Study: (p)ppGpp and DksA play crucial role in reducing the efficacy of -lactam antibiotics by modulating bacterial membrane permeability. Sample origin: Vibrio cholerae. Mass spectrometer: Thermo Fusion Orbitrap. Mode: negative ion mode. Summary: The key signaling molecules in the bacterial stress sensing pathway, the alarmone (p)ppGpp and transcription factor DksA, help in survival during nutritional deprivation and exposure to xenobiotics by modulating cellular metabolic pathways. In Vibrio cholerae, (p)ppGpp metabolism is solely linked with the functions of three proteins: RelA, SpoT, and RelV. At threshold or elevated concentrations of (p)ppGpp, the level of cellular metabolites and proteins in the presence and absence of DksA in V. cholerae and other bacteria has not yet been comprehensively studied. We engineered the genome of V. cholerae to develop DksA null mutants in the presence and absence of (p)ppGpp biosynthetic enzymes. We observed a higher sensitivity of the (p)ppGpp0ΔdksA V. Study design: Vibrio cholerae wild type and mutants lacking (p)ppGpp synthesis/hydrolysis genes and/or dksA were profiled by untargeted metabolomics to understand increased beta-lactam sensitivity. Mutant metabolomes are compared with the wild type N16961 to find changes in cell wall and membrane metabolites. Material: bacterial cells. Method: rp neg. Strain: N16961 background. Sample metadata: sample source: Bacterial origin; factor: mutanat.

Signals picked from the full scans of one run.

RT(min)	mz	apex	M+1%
11.37	437.0035	6.0e3	-
11.37	419.0132	5.7e3	-
11.40	307.1951	3.8e4	-
11.40	349.2418	2.8e4	-
11.40	222.9836	1.3e4	-
11.40	212.9956	1.3e4	-
11.40	587.0135	1.2e4	-
11.40	676.4565	1.1e4	-
11.40	271.0012	1.0e4	-
11.40	822.4522	1.0e4	-
11.40	304.9868	1.0e4	-
11.40	279.0071	9.8e3	-
11.40	232.9319	9.7e3	-
11.40	583.0389	9.6e3	-
11.40	451.0021	9.3e3	-
11.40	418.9961	9.2e3	-
11.40	207.0050	8.9e3	-
11.40	563.0326	8.6e3	-
11.40	206.9886	8.5e3	-
11.40	449.0230	8.3e3	-
11.40	202.9937	7.9e3	-
11.40	90.9952	7.9e3	-
11.40	103.0035	7.3e3	-
11.40	152.9968	7.1e3	-
11.40	205.0094	7.0e3	-
11.40	329.0038	6.6e3	-
11.40	468.9923	6.6e3	-
11.40	235.0000	6.4e3	-
11.40	499.0026	6.3e3	-
11.40	399.0263	6.3e3	-
11.40	377.0041	6.3e3	-
11.40	158.0821	6.3e3	-
11.40	339.0083	6.3e3	-
11.40	216.9930	6.0e3	-
11.40	237.0357	5.5e3	-
11.40	392.9974	5.3e3	-
11.43	774.5377	3.9e4	-
11.43	183.0662	3.6e4	-
11.43	813.4903	3.6e4	40
11.43	850.4828	1.9e4	-
